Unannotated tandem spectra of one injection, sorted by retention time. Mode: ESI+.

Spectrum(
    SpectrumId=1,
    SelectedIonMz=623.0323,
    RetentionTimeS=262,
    peakList=[
    (623.0323, 100),
    (558.0137, 29),
    (541.0089, 7),
    (540.0042, 84),
    (478.9849, 5),
    (477.9843, 33),
    (475.9872, 20),
    (457.9760, 6),
    (455.9811, 15),
    (415.9647, 12),
    (413.9699, 9),
    (395.9578, 4),
    (393.9619, 16),
    (353.9447, 5),
    (351.9475, 7),
    (333.9377, 4),
    (331.9425, 12),
    (290.9148, 4),
    (289.9287, 6)
]
)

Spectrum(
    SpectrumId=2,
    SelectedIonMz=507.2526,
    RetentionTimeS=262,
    peakList=[
    (507.2519, 100),
    (505.2755, 3),
    (489.2225, 3),
    (488.2568, 3),
    (417.2229, 3),
    (345.2008, 3),
    (259.1482, 3),
    (233.0993, 4),
    (223.0911, 3),
    (211.0743, 3),
    (200.0927, 3),
    (199.0882, 3),
    (192.9846, 3),
    (189.1058, 3),
    (69.0355, 3)
]
)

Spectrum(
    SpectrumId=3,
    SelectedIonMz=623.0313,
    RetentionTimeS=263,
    peakList=[
    (623.0304, 100),
    (558.0134, 32),
    (541.0060, 9),
    (540.0031, 91),
    (478.9836, 5),
    (477.9843, 39),
    (475.9875, 18),
    (457.9774, 6),
    (455.9815, 18),
    (415.9655, 13),
    (413.9685, 14),
    (393.9622, 21),
    (373.9555, 4),
    (353.9482, 4),
    (351.9507, 7),
    (333.9385, 5),
    (331.9424, 11),
    (311.9341, 5),
    (289.9290, 5)
]
)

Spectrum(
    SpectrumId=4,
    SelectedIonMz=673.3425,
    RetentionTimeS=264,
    peakList=[
    (673.3393, 100),
    (671.3372, 7),
    (671.2914, 5),
    (670.3969, 5),
    (512.2921, 4),
    (511.2752, 11),
    (437.1949, 4),
    (436.2588, 4),
    (330.2867, 4),
    (329.2841, 14),
    (269.1809, 4),
    (232.1876, 10),
    (230.0837, 4),
    (134.9777, 6),
    (122.0753, 4),
    (105.0411, 4)
]
)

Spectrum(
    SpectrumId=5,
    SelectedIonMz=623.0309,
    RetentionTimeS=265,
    peakList=[
    (623.0325, 100),
    (558.0122, 31),
    (541.0074, 11),
    (540.0045, 86),
    (477.9848, 34),
    (475.9894, 19),
    (457.9757, 6),
    (455.9829, 15),
    (415.9632, 9),
    (413.9683, 14),
    (393.9620, 20),
    (353.9461, 6),
    (351.9494, 9),
    (331.9434, 10),
    (311.9344, 4),
    (290.9144, 4),
    (289.9273, 5),
    (274.9161, 4)
]
)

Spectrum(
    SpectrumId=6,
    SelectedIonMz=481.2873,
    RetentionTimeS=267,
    peakList=[
    (481.2852, 100),
    (479.2743, 12),
    (478.2418, 6),
    (449.7833, 4),
    (345.1732, 5),
    (229.1066, 6),
    (184.0545, 11),
    (163.0430, 7),
    (121.0757, 5),
    (81.0410, 5)
]
)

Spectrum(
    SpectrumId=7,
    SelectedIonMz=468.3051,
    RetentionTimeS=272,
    peakList=[
    (450.3174, 3),
    (237.1387, 3),
    (236.1330, 16),
    (185.0544, 6),
    (184.0521, 100),
    (124.9738, 4),
    (86.0656, 6)
]
)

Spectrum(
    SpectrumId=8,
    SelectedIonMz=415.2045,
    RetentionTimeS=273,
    peakList=[
    (135.0550, 16),
    (133.0405, 4),
    (120.0624, 14),
    (119.0587, 100),
    (107.0575, 10),
    (91.0242, 4)
]
)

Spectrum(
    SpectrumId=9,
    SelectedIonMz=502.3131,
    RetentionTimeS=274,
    peakList=[
    (502.3141, 4),
    (500.2980, 5),
    (499.3079, 7),
    (437.1875, 7),
    (416.2067, 4),
    (415.2071, 5),
    (337.1927, 5),
    (336.2454, 6),
    (281.1259, 6),
    (277.0889, 4),
    (164.9744, 4),
    (157.0744, 5),
    (135.0556, 35),
    (133.0379, 4),
    (131.0586, 5),
    (129.0293, 5),
    (120.0621, 12),
    (119.0592, 100),
    (107.0577, 11),
    (93.0392, 4),
    (88.0822, 49),
    (86.0653, 5)
]
)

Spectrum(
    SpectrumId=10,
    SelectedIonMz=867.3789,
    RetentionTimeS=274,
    peakList=[
    (864.4406, 4),
    (455.1668, 8),
    (454.1669, 23),
    (453.1610, 100),
    (451.2868, 3),
    (438.1901, 11),
    (437.1866, 45),
    (411.2514, 3),
    (392.2583, 4),
    (231.0740, 3),
    (185.0596, 3),
    (184.0504, 6),
    (155.0858, 3),
    (119.0566, 3)
]
)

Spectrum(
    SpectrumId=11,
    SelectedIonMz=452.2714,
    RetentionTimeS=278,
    peakList=[
    (313.2519, 4),
    (312.2491, 22),
    (311.2461, 100),
    (280.2490, 9),
    (237.2056, 3),
    (219.1922, 6),
    (149.1068, 4),
    (137.1036, 3),
    (135.0920, 12),
    (123.0888, 5),
    (121.0738, 5),
    (111.0897, 5),
    (109.0739, 8),
    (107.0561, 5),
    (99.0517, 3),
    (97.0710, 6),
    (97.0361, 4),
    (95.0562, 10),
    (93.0416, 3),
    (83.0536, 10),
    (81.0389, 6),
    (69.0370, 4)
]
)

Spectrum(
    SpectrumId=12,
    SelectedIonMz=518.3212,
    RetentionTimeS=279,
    peakList=[
    (518.3210, 11),
    (500.3083, 3),
    (337.2633, 4),
    (185.0555, 5),
    (184.0523, 100),
    (166.0414, 2),
    (124.9740, 8),
    (104.0784, 22),
    (86.0653, 4)
]
)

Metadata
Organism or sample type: Trametes betulina
Instrument: impact HD
Setting: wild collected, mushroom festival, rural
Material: mushroom fruiting body tissue
Extract: methanol
Dataset: Mount Pisgah Mushrooms 2019 Samples
Keywords: Mushrooms, Mount Pisgah
MassIVE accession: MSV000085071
